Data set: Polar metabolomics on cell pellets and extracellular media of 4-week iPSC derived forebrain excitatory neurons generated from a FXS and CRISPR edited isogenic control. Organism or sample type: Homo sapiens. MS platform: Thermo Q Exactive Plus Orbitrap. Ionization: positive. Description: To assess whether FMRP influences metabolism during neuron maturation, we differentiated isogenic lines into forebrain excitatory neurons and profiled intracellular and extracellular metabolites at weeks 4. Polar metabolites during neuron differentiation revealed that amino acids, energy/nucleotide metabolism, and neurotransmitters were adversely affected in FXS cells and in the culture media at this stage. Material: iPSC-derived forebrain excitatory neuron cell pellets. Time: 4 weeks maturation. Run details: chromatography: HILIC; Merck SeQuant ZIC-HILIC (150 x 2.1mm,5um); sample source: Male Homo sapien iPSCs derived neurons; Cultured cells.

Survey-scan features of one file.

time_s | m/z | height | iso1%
891 | 101.035 | 3.7e4 | -
891 | 145.170 | 3.7e4 | -
891 | 135.067 | 3.6e4 | -
892 | 125.038 | 2.3e5 | -
892 | 182.118 | 4.7e4 | -
892 | 303.921 | 4.3e4 | -
892 | 297.243 | 4.0e4 | -
894 | 113.060 | 5.3e4 | -
894 | 195.975 | 4.5e4 | -
894 | 301.932 | 3.7e4 | -
894 | 168.069 | 3.6e4 | -
894 | 111.075 | 3.5e4 | -
894 | 155.093 | 3.4e4 | -
895 | 186.124 | 5.3e4 | -
895 | 254.175 | 4.7e4 | -
896 | 339.264 | 2.7e5 | -
896 | 215.158 | 4.8e4 | -
896 | 202.918 | 4.2e4 | -
896 | 168.066 | 4.1e4 | -
896 | 211.108 | 3.3e4 | -
898 | 141.051 | 1.2e5 | -
898 | 136.112 | 5.5e4 | -
898 | 173.092 | 4.1e4 | -
898 | 121.101 | 3.9e4 | -
898 | 79.042 | 3.8e4 | -
898 | 178.108 | 3.6e4 | -
899 | 88.079 | 5.3e4 | -
899 | 141.091 | 4.8e4 | -
901 | 182.024 | 6.3e4 | -
901 | 373.322 | 4.7e4 | -
901 | 123.117 | 3.8e4 | -
902 | 166.046 | 1.4e5 | -
902 | 194.154 | 6.2e4 | -
902 | 183.113 | 5.1e4 | -
902 | 163.087 | 3.8e4 | -
902 | 134.081 | 3.1e4 | -
904 | 83.050 | 5.3e4 | -
904 | 174.149 | 4.6e4 | -
904 | 135.081 | 4.2e4 | -
904 | 75.064 | 4.1e4 | -
904 | 147.068 | 3.7e4 | -
905 | 115.070 | 5.8e4 | -
905 | 114.105 | 4.6e4 | -
905 | 220.206 | 4.0e4 | -
905 | 159.077 | 3.6e4 | -
907 | 235.181 | 6.2e4 | -
907 | 81.018 | 5.5e4 | -
907 | 454.870 | 5.2e4 | -
907 | 212.106 | 4.6e4 | -
907 | 181.108 | 3.8e4 | -
907 | 94.046 | 3.5e4 | -
908 | 149.096 | 5.0e4 | -
908 | 193.108 | 4.1e4 | -
908 | 237.196 | 4.1e4 | -
910 | 162.113 | 5.4e4 | -
910 | 311.269 | 4.2e4 | -
910 | 209.165 | 3.6e4 | -
911 | 280.162 | 6.9e4 | -
911 | 181.122 | 5.8e4 | -
911 | 127.062 | 4.9e4 | -
912 | 159.100 | 5.3e4 | -
912 | 197.092 | 5.3e4 | -
912 | 389.345 | 5.2e4 | -
912 | 254.175 | 4.7e4 | -
912 | 86.084 | 3.7e4 | -
914 | 277.199 | 2.3e5 | -
914 | 83.086 | 1.0e5 | -
914 | 133.076 | 5.5e4 | -
914 | 230.175 | 4.9e4 | -
914 | 187.144 | 4.3e4 | -
914 | 85.040 | 4.0e4 | -
914 | 274.994 | 3.7e4 | -
915 | 82.014 | 7.3e4 | -
915 | 313.176 | 5.3e4 | -
915 | 400.244 | 5.0e4 | -
915 | 177.128 | 4.7e4 | -
915 | 200.237 | 4.2e4 | -
915 | 179.118 | 3.8e4 | -
915 | 213.094 | 3.7e4 | -
917 | 202.108 | 7.5e4 | -
917 | 181.097 | 6.8e4 | -
917 | 157.989 | 5.3e4 | -
917 | 188.092 | 4.3e4 | -
917 | 154.061 | 4.0e4 | -
917 | 211.097 | 4.0e4 | -
917 | 234.149 | 4.0e4 | -
917 | 203.184 | 3.8e4 | -
917 | 228.123 | 3.7e4 | -
918 | 84.064 | 4.2e4 | -
918 | 185.117 | 3.9e4 | -
918 | 73.078 | 3.1e4 | -
920 | 286.958 | 6.5e4 | -
920 | 174.113 | 6.2e4 | -
920 | 198.001 | 4.9e4 | -
920 | 88.079 | 4.6e4 | -
920 | 351.937 | 4.1e4 | -
920 | 139.075 | 3.3e4 | -
921 | 97.992 | 2.2e5 | -
921 | 279.102 | 5.1e4 | -
921 | 183.102 | 4.6e4 | -
923 | 127.123 | 6.5e4 | -
923 | 142.061 | 5.0e4 | -
923 | 215.158 | 4.2e4 | -
924 | 99.100 | 5.5e4 | -
924 | 150.027 | 5.3e4 | -
924 | 211.108 | 3.5e4 | -
925 | 139.018 | 6.3e5 | -
925 | 191.093 | 4.7e4 | -
925 | 177.113 | 4.6e4 | -
925 | 150.078 | 4.0e4 | -
925 | 192.175 | 3.9e4 | -
925 | 189.123 | 3.2e4 | -
927 | 122.060 | 4.6e4 | -
927 | 126.075 | 3.8e4 | -
927 | 161.999 | 3.6e4 | -
928 | 168.113 | 6.0e4 | -
928 | 168.069 | 5.6e4 | -
928 | 137.107 | 4.8e4 | -
928 | 429.279 | 4.8e4 | -
928 | 213.148 | 3.9e4 | -
930 | 160.116 | 5.4e4 | -
930 | 452.881 | 4.9e4 | -
930 | 98.080 | 3.7e4 | -
930 | 196.133 | 3.3e4 | -
931 | 110.097 | 1.8e5 | -
931 | 292.142 | 9.2e4 | -
931 | 177.128 | 5.2e4 | -
931 | 268.104 | 5.0e4 | -
931 | 171.157 | 4.1e4 | -
931 | 212.106 | 4.0e4 | -
931 | 398.265 | 3.9e4 | -
933 | 151.035 | 6.0e4 | -
933 | 238.180 | 4.5e4 | -
933 | 200.201 | 4.4e4 | -
933 | 219.989 | 4.1e4 | -
934 | 153.091 | 7.1e4 | -
934 | 198.128 | 4.5e4 | -
934 | 226.180 | 3.7e4 | -
934 | 211.108 | 3.6e4 | -
934 | 101.035 | 3.6e4 | -
936 | 195.138 | 6.8e4 | -
936 | 195.975 | 5.5e4 | -
936 | 96.958 | 5.0e4 | -
936 | 194.154 | 4.6e4 | -
936 | 373.321 | 4.2e4 | -
937 | 297.242 | 4.9e4 | -
937 | 241.216 | 4.4e4 | -
937 | 198.149 | 4.1e4 | -
938 | 122.007 | 1.9e5 | -
938 | 221.017 | 7.1e4 | -
938 | 183.102 | 5.1e4 | -
938 | 383.217 | 4.3e4 | -
940 | 222.921 | 1.2e5 | -
940 | 375.937 | 7.4e4 | -
940 | 125.096 | 4.1e4 | -
940 | 180.113 | 3.2e4 | -
941 | 74.095 | 8.1e4 | -
941 | 454.870 | 4.9e4 | -
941 | 159.077 | 4.4e4 | -
941 | 187.945 | 4.2e4 | -
941 | 142.061 | 3.8e4 | -
943 | 87.092 | 1.0e6 | -
943 | 121.102 | 4.8e4 | -
943 | 274.994 | 4.3e4 | -
943 | 197.092 | 4.1e4 | -
943 | 171.077 | 4.1e4 | -
943 | 122.970 | 3.8e4 | -
944 | 181.108 | 5.2e4 | -
944 | 235.181 | 4.5e4 | -
944 | 351.937 | 4.4e4 | -
946 | 124.041 | 2.0e5 | -
946 | 136.950 | 9.9e4 | -
946 | 145.934 | 5.0e4 | -
946 | 126.078 | 4.6e4 | -
946 | 227.164 | 4.1e4 | -
946 | 202.918 | 4.1e4 | -
946 | 164.921 | 3.9e4 | -
946 | 185.165 | 3.9e4 | -
946 | 234.149 | 3.4e4 | -
947 | 417.377 | 1.4e5 | -
947 | 297.960 | 9.6e4 | -
947 | 159.162 | 9.5e4 | -
947 | 173.165 | 6.6e4 | -
947 | 85.085 | 5.9e4 | -
947 | 389.345 | 5.0e4 | -
947 | 142.142 | 4.9e4 | -
947 | 313.176 | 4.8e4 | -
947 | 216.123 | 4.8e4 | -
947 | 286.310 | 4.2e4 | -
947 | 177.128 | 3.8e4 | -
947 | 218.896 | 3.7e4 | -
947 | 191.093 | 3.7e4 | -
947 | 208.133 | 3.2e4 | -
949 | 74.100 | 7.4e4 | -
950 | 238.898 | 4.8e4 | -
951 | 120.973 | 1.8e5 | -
951 | 254.175 | 5.3e4 | -
951 | 123.117 | 3.7e4 | -
953 | 186.944 | 3.0e5 | -
953 | 242.907 | 9.4e4 | -
